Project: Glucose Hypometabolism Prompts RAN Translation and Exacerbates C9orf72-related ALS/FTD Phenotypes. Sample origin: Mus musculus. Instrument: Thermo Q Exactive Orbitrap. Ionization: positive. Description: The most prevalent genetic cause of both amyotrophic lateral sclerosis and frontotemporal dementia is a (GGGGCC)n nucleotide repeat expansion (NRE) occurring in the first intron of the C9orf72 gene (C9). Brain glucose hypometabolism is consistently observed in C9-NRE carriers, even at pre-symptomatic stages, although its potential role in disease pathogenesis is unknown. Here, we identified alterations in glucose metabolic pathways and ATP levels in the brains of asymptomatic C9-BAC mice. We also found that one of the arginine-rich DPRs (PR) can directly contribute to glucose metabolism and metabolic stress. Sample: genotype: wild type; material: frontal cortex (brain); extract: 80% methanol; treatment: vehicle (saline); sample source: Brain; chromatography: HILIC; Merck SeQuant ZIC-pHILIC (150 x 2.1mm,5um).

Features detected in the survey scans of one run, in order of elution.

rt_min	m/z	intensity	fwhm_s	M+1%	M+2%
9.07	186.943	3.8e4	10	-	-
9.07	215.063	2.7e4	11	-	-
9.07	181.096	2.5e4	30	-	-
9.07	188.102	2.5e4	17	-	-
9.09	186.123	7.1e4	37	-	-
9.09	407.109	4.9e4	13	-	-
9.09	248.123	4.9e4	11	-	-
9.09	284.134	4.8e4	19	-	-
9.09	232.128	4.5e4	9	-	-
9.09	125.090	3.1e4	39	-	-
9.09	144.076	2.8e4	15	-	-
9.09	136.021	2.7e4	23	-	-
9.09	194.048	2.5e4	18	-	-
9.11	204.108	4.1e5	11	6	-
9.11	106.082	1.4e5	8	-	-
9.11	290.158	1.3e5	20	15	-
9.11	140.070	1.1e5	14	-	-
9.11	168.076	6.9e4	37	-	-
9.11	158.081	5.3e4	27	-	-
9.11	106.081	4.6e4	6	-	-
9.11	108.068	4.1e4	27	-	-
9.11	178.118	3.6e4	15	-	-
9.11	158.044	2.7e4	13	-	-
9.13	197.053	2.4e5	9	-	-
9.13	155.081	7.3e4	44	-	-
9.13	203.014	6.8e4	13	-	-
9.13	117.102	6.1e4	43	-	-
9.13	273.070	4.1e4	13	-	-
9.13	263.159	3.7e4	10	-	-
9.13	365.172	3.4e4	13	-	-
9.15	176.139	4.0e5	24	8	-
9.15	247.139	3.3e5	16	10	-
9.15	175.071	9.4e4	14	-	-
9.15	457.110	4.1e4	14	-	-
9.15	150.054	3.8e4	38	-	-
9.17	257.096	3.7e5	13	-	-
9.17	90.091	1.8e5	24	-	-
9.17	127.086	7.4e4	40	-	-
9.17	106.092	4.4e4	14	-	-
9.17	113.107	3.8e4	42	-	-
9.17	106.093	3.5e4	9	-	-
9.17	161.070	2.6e4	37	-	-
9.19	127.050	3.5e5	11	6	-
9.19	209.034	1.3e5	14	-	-
9.19	109.076	1.0e5	35	-	-
9.19	166.097	8.7e4	40	-	-
9.19	211.032	7.2e4	13	-	-
9.19	235.114	4.5e4	15	-	-
9.19	247.128	3.4e4	11	-	-
9.19	106.096	2.9e4	10	-	-
9.21	276.143	1.9e5	11	13	-
9.21	106.091	9.5e4	11	-	-
9.21	322.909	5.4e4	25	-	-
9.21	146.018	3.6e4	46	-	-
9.21	106.073	2.8e4	6	-	-
9.24	260.170	7.3e4	19	-	-
9.24	400.885	2.5e4	22	-	-
9.26	154.086	2.4e5	21	-	-
9.26	156.076	2.2e5	27	-	-
9.26	107.083	1.4e5	13	-	-
9.26	70.065	8.8e4	13	-	-
9.26	188.034	7.0e4	6	-	-
9.26	233.914	6.8e4	29	-	-
9.26	206.102	4.7e4	16	-	-
9.26	261.143	3.6e4	10	-	-
9.26	135.055	3.3e4	42	-	-
9.26	134.060	2.8e4	35	-	-
9.28	174.087	3.3e5	9	-	-
9.28	263.072	3.0e5	11	7	-
9.28	233.149	2.6e5	7	-	-
9.28	262.127	1.4e5	7	-	-
9.28	231.144	1.2e5	11	-	-
9.28	243.108	1.1e5	8	-	-
9.28	198.973	8.9e4	6	-	-
9.28	321.164	6.0e4	15	-	-
9.28	138.054	5.8e4	43	-	-
9.28	202.070	5.7e4	6	-	-
9.28	177.086	5.7e4	6	-	-
9.28	165.113	5.1e4	38	-	-
9.28	149.026	3.6e4	5	-	-
9.28	228.231	3.5e4	34	-	-
9.28	220.024	3.5e4	6	-	-
9.28	229.117	3.2e4	29	-	-
9.28	290.268	3.0e4	33	-	-
9.28	186.060	2.7e4	9	-	-
9.28	161.117	2.5e4	46	-	-
9.30	203.138	3.6e5	6	8	-
9.30	148.096	3.5e5	16	5	-
9.30	86.060	1.8e5	235	-	-
9.30	230.113	1.8e5	7	-	-
9.30	155.010	1.3e5	7	-	-
9.30	276.191	9.9e4	7	-	-
9.30	195.122	7.1e4	44	-	-
9.30	787.163	6.7e4	5	-	-
9.30	186.184	5.5e4	43	-	-
9.30	221.017	4.7e4	6	-	-
9.30	308.090	4.7e4	32	-	-
9.30	114.054	4.5e4	50	-	-
9.30	110.060	4.3e4	38	-	-
9.30	84.057	3.5e4	34	-	-
9.30	228.195	3.4e4	30	-	-
9.30	194.084	3.4e4	30	-	-
9.30	230.139	3.1e4	32	-	-
9.30	89.071	3.0e4	38	-	-
9.30	214.144	3.0e4	29	-	-
9.32	198.042	3.0e5	12	-	-
9.32	317.172	2.4e5	7	-	-
9.32	384.064	2.0e5	7	-	-
9.32	469.196	1.3e5	6	-	-
9.32	362.093	1.1e5	9	-	-
9.32	214.090	9.3e4	43	-	-
9.32	248.169	9.0e4	45	-	-
9.32	124.999	8.4e4	5	-	-
9.32	440.059	8.2e4	5	-	-
9.32	170.095	7.5e4	15	-	-
9.32	205.118	5.5e4	6	-	-
9.34	329.157	1.5e5	5	-	-
9.34	491.178	1.2e5	5	-	-
9.34	167.081	8.7e4	38	-	-
9.36	258.091	3.9e5	10	-	-
9.36	786.161	1.5e5	11	-	-
9.36	361.085	1.4e5	7	-	-
9.36	258.087	1.2e5	5	-	-
9.36	553.166	1.1e5	6	-	-
9.36	210.053	1.0e5	8	-	-
9.36	356.076	8.9e4	7	-	-
9.38	794.294	2.7e5	5	16	-
9.38	124.999	1.3e5	8	-	-
9.38	523.197	7.9e4	6	-	-
9.40	411.160	4.4e5	10	-	-
9.40	241.129	3.8e5	11	-	-
9.40	316.162	2.0e5	7	-	-
9.40	283.109	9.8e4	10	-	-
9.42	259.106	4.9e5	12	-	-
9.42	184.073	3.6e5	13	-	-
9.42	284.105	3.3e5	10	-	-
9.42	777.347	2.0e5	6	-	-
9.44	181.162	1.2e5	4	-	-
9.46	673.297	2.3e5	7	-	-
9.46	782.383	2.1e5	5	-	-
9.48	87.078	3.6e5	18	-	-
9.50	132.116	4.0e5	18	-	-
9.50	87.055	5.8e4	14	-	-
9.52	263.126	2.9e5	18	-	-
9.52	155.061	2.2e5	14	-	-
9.54	918.487	2.5e5	5	-	-
9.54	852.955	1.9e5	7	92	-
9.56	115.050	4.9e5	19	-	-
9.56	678.334	4.5e5	11	-	-
9.56	255.144	3.5e5	11	-	-
9.58	432.169	1.6e5	6	-	-
9.60	72.055	3.5e5	14	-	-
9.60	798.410	2.1e5	6	-	-
9.60	863.944	1.6e5	8	-	-
9.60	124.058	1.4e5	11	-	-
9.60	271.070	1.2e5	7	-	-
9.62	245.134	1.8e5	26	-	-
9.62	798.911	8.0e4	11	-	-
9.68	260.134	4.1e5	13	-	-
9.68	132.044	2.3e5	32	-	-
9.68	105.110	6.2e4	27	-	-
9.70	249.155	2.4e5	28	-	-
9.70	100.050	4.5e4	6	-	-
9.74	165.050	1.3e5	30	-	-
9.74	438.177	4.5e4	5	-	-
9.76	87.078	2.8e5	13	-	-
9.76	127.061	1.3e5	23	-	-
9.76	115.094	1.2e5	17	-	-
9.76	174.127	9.4e4	19	-	-
9.76	307.109	5.1e4	10	-	-
9.78	262.127	4.8e5	8	-	-
9.78	74.060	2.5e5	21	-	-
9.78	158.096	1.9e5	75	-	-
9.78	132.032	1.8e5	10	-	-
9.78	132.120	1.8e5	12	-	-
9.78	132.041	1.3e5	7	-	-
9.78	252.076	1.2e5	11	-	-
9.78	241.048	1.1e5	24	-	-
9.78	232.090	1.0e5	14	-	-
9.78	383.145	9.4e4	6	-	-
9.78	295.098	9.0e4	5	-	-
9.78	186.184	4.8e4	18	-	-
9.80	277.160	3.2e5	8	-	-
9.80	194.117	2.2e5	25	-	-
9.80	115.063	1.9e5	25	-	-
9.80	133.060	1.5e5	13	-	-
9.80	141.998	1.3e5	7	-	-
9.80	287.145	1.3e5	7	-	-
9.82	132.035	2.5e5	7	-	-
9.82	181.162	1.2e5	8	-	-
9.82	102.066	8.7e4	45	-	-
9.84	189.122	4.0e5	15	-	-
9.84	176.040	1.6e5	13	-	-
9.84	164.029	1.6e5	10	-	-
9.84	207.123	1.5e5	13	-	-
9.84	198.042	9.6e4	10	-	-
9.84	88.112	2.9e4	13	-	-
9.86	132.095	3.0e5	7	-	-
9.86	132.110	1.4e5	16	-	-
9.86	114.055	4.4e4	10	-	-
9.86	290.267	3.1e4	10	-	-
9.88	178.058	3.1e5	13	-	-
9.88	162.112	1.7e5	24	-	-
9.88	236.112	1.0e5	9	-	-
9.88	200.040	8.2e4	9	-	-
9.88	186.123	6.6e4	17	-	-
9.90	210.053	1.8e5	16	-	-
9.90	234.076	1.6e5	16	-	-
9.90	308.089	1.1e5	16	-	-
9.90	370.195	7.0e4	19	-	-
9.90	536.163	6.8e4	18	-	-
9.90	96.044	6.2e4	25	-	-
9.90	99.055	5.7e4	15	-	-
9.92	269.038	3.1e5	9	-	-
9.92	322.105	1.3e5	10	-	-
9.92	291.020	1.3e5	7	-	-
9.92	140.010	8.7e4	6	-	-
9.92	120.101	8.6e4	9	-	-
9.92	162.075	8.5e4	11	-	-
9.92	108.080	8.0e4	25	-	-
9.92	279.117	6.4e4	6	-	-
9.92	206.076	6.0e4	15	-	-
9.92	199.180	5.6e4	15	-	-
9.92	111.074	5.5e4	15	-	-
9.92	120.055	5.3e4	12	-	-
9.92	124.039	5.2e4	23	-	-
9.92	378.149	3.0e4	9	-	-
9.92	117.065	2.6e4	7	-	-
9.94	110.027	3.5e5	11	-	-
9.94	119.089	9.8e4	17	-	-
9.94	172.152	8.9e4	15	-	-
9.94	194.102	8.7e4	7	-	-
9.94	115.086	7.8e4	28	-	-
9.94	158.117	7.5e4	13	-	-
9.94	100.112	3.8e4	7	-	-
9.96	105.042	3.3e5	22	-	-
9.96	146.980	3.0e5	16	-	-
9.96	170.096	8.5e4	22	-	-
9.96	169.079	7.4e4	7	-	-
9.96	235.024	6.0e4	15	-	-
9.96	198.167	5.6e4	9	-	-
9.96	94.052	5.2e4	19	-	-
9.98	191.039	4.6e5	6	-	-
9.98	345.076	3.8e5	12	-	-
9.98	84.044	3.5e5	4	-	-
9.98	112.086	3.0e5	21	-	-
9.98	202.122	1.5e5	15	-	-
9.98	163.053	1.2e5	12	-	-
9.98	246.180	1.2e5	7	-	-
9.98	132.121	1.0e5	5	-	-
9.98	159.112	1.0e5	12	-	-
9.98	337.108	1.0e5	5	-	-
9.98	168.122	8.2e4	8	-	-
9.98	103.086	7.9e4	13	-	-
9.98	114.127	7.5e4	23	-	-
9.98	259.091	6.0e4	6	-	-
9.98	389.130	5.8e4	4	-	-
9.98	207.014	5.5e4	5	-	-
10.00	95.060	4.3e5	48	-	-
10.00	185.032	4.1e5	6	-	-
10.00	315.126	3.5e5	5	-	-
10.00	74.096	3.2e5	27	-	-
10.00	245.105	2.6e5	12	-	-
10.00	111.055	1.9e5	29	-	-
10.00	278.145	1.6e5	6	-	-
10.00	161.091	1.4e5	7	-	-
10.00	169.985	1.4e5	5	-	-
10.00	177.099	7.2e4	6	-	-
10.00	131.117	6.9e4	7	-	-
10.00	72.081	5.5e4	19	-	-
10.00	393.124	3.2e4	6	-	-
10.02	367.148	3.5e5	13	17	-
10.02	349.116	3.1e5	12	-	-
10.02	151.047	1.9e5	11	-	-
10.02	131.081	1.3e5	6	-	-
10.02	152.031	9.5e4	7	-	-
10.02	278.123	8.7e4	12	-	-
10.02	148.060	8.0e4	10	-	-
10.02	167.081	7.1e4	10	-	-
10.04	184.096	3.8e5	39	-	-
10.04	110.071	3.7e5	19	-	-
10.04	157.073	1.6e5	18	-	-
10.04	810.128	1.4e5	18	-	-
10.04	194.084	1.3e5	10	-	-
10.04	565.154	1.2e5	8	-	-
10.04	207.018	1.2e5	7	-	-
10.04	159.157	1.1e5	24	-	-
10.04	117.102	7.5e4	7	-	-
10.04	123.091	3.0e4	7	-	-
10.06	248.170	1.7e5	13	-	-
10.06	146.165	1.6e5	13	-	-
10.06	106.077	9.3e4	8	-	-
10.06	75.031	3.3e4	9	-	-
10.08	147.087	4.2e5	16	-	-
10.08	104.064	3.2e5	14	-	-
10.08	358.162	2.8e5	9	-	-
10.08	130.042	2.3e5	12	-	-
10.08	773.072	1.5e5	7	-	-
10.08	419.085	1.3e5	8	-	-
10.08	173.091	1.2e5	13	-	-
10.08	389.344	6.6e4	18	-	-
10.10	80.049	1.9e5	13	-	-
10.10	794.127	1.1e5	11	-	-
10.10	74.023	4.8e4	8	-	-
10.12	668.187	4.5e5	7	-	-
10.12	107.070	2.6e5	61	-	-
10.12	316.161	5.0e4	9	-	-
10.14	126.013	2.9e5	13	-	-
10.14	122.096	2.3e5	65	-	-
10.14	418.158	1.5e5	7	-	-
10.14	172.073	1.3e5	9	-	-
10.16	147.089	3.2e5	14	-	-
10.16	793.200	3.2e5	9	-	-
10.16	625.180	2.3e5	7	-	-
10.16	544.100	1.8e5	12	-	-
10.16	215.069	1.5e5	15	-	-
10.16	130.060	1.4e5	12	-	-
10.16	250.138	1.3e5	6	-	-
10.16	112.039	7.7e4	20	-	-
10.16	399.099	7.1e4	6	-	-
10.18	126.029	4.6e5	13	-	-
10.18	126.012	4.0e5	12	-	-
10.18	176.091	2.1e5	27	-	-
10.18	149.076	1.6e5	9	-	-
10.18	918.214	7.1e4	9	-	-
10.18	71.902	3.6e4	5	-	-
10.20	897.161	5.1e5	8	30	34
10.20	354.098	2.5e5	8	-	-
10.20	82.065	2.0e5	12	-	-
10.20	80.964	1.6e5	12	-	-
10.20	290.133	7.3e4	7	-	-
10.22	523.046	3.4e5	9	-	-
10.22	854.154	2.8e5	7	-	-
10.22	876.106	2.2e5	7	-	-
10.22	104.081	2.1e5	13	-	-
10.22	247.095	1.5e5	14	-	-
10.22	211.074	1.3e5	8	-	-
10.22	104.058	1.2e5	14	-	-
10.22	104.047	6.4e4	13	-	-
10.22	104.092	6.1e4	11	-	-
10.24	398.031	3.9e5	14	-	-
10.24	145.097	3.6e5	26	-	-
10.24	643.104	3.5e5	8	-	-
10.24	252.034	2.9e5	12	-	-
10.24	129.073	2.4e5	20	-	-
10.24	104.078	1.9e5	18	-	-
10.24	753.086	1.7e5	5	-	-
10.24	112.050	1.7e5	65	-	-
10.24	273.017	1.5e5	7	-	-
10.24	979.167	1.4e5	6	-	-
10.24	231.080	1.3e5	9	-	-
10.24	893.129	1.2e5	4	-	-
10.24	129.014	1.1e5	5	-	-
10.24	144.048	1.1e5	7	-	-
10.24	104.098	9.4e4	12	-	-
10.24	104.054	6.3e4	15	-	-
10.26	751.092	3.6e5	7	-	-
10.26	126.008	3.1e5	9	-	-
10.26	126.034	3.1e5	12	-	-
10.26	149.037	2.0e5	12	-	-
10.26	168.044	2.0e5	7	-	-
10.26	168.047	1.9e5	11	-	-
10.26	189.030	1.8e5	21	-	-
10.26	395.071	1.3e5	6	-	-
10.26	130.021	1.0e5	11	-	-
10.26	246.021	1.0e5	4	-	-
10.26	163.977	9.7e4	12	-	-
10.26	685.152	4.5e4	6	-	-
10.28	104.060	1.9e5	9	-	-
10.28	435.126	1.3e5	8	-	-
10.28	413.174	8.6e4	12	-	-
10.28	768.118	8.3e4	8	-	-
10.30	104.075	4.1e5	19	-	-
10.30	229.226	2.0e5	39	-	-
10.30	699.105	1.5e5	12	-	-
10.30	560.139	1.1e5	7	-	-
10.30	456.180	7.4e4	13	-	-
10.30	186.053	7.3e4	14	-	-
10.30	486.278	2.8e4	12	-	-
10.32	116.106	1.3e5	29	-	-
10.32	128.106	1.2e5	36	-	-
10.32	126.102	1.1e5	29	-	-
10.32	117.102	9.2e4	17	-	-
10.32	332.094	9.2e4	13	-	-
10.32	201.015	9.0e4	7	-	-
10.34	132.071	2.2e5	11	-	-
10.34	168.047	7.9e4	5	-	-
10.34	169.079	7.6e4	26	-	-
10.34	146.092	5.5e4	10	-	-
10.36	74.096	3.2e5	20	-	-
10.36	914.142	1.5e5	7	-	-
10.36	189.086	1.0e5	11	-	-
10.36	99.055	9.8e4	24	-	-
10.36	172.169	8.7e4	17	-	-
10.36	205.118	7.1e4	8	-	-
10.36	213.122	6.4e4	4	-	-
10.36	138.054	6.2e4	25	-	-
10.36	129.102	5.6e4	6	-	-
10.36	204.122	2.5e4	6	-	-
10.38	789.127	3.4e5	12	30	-
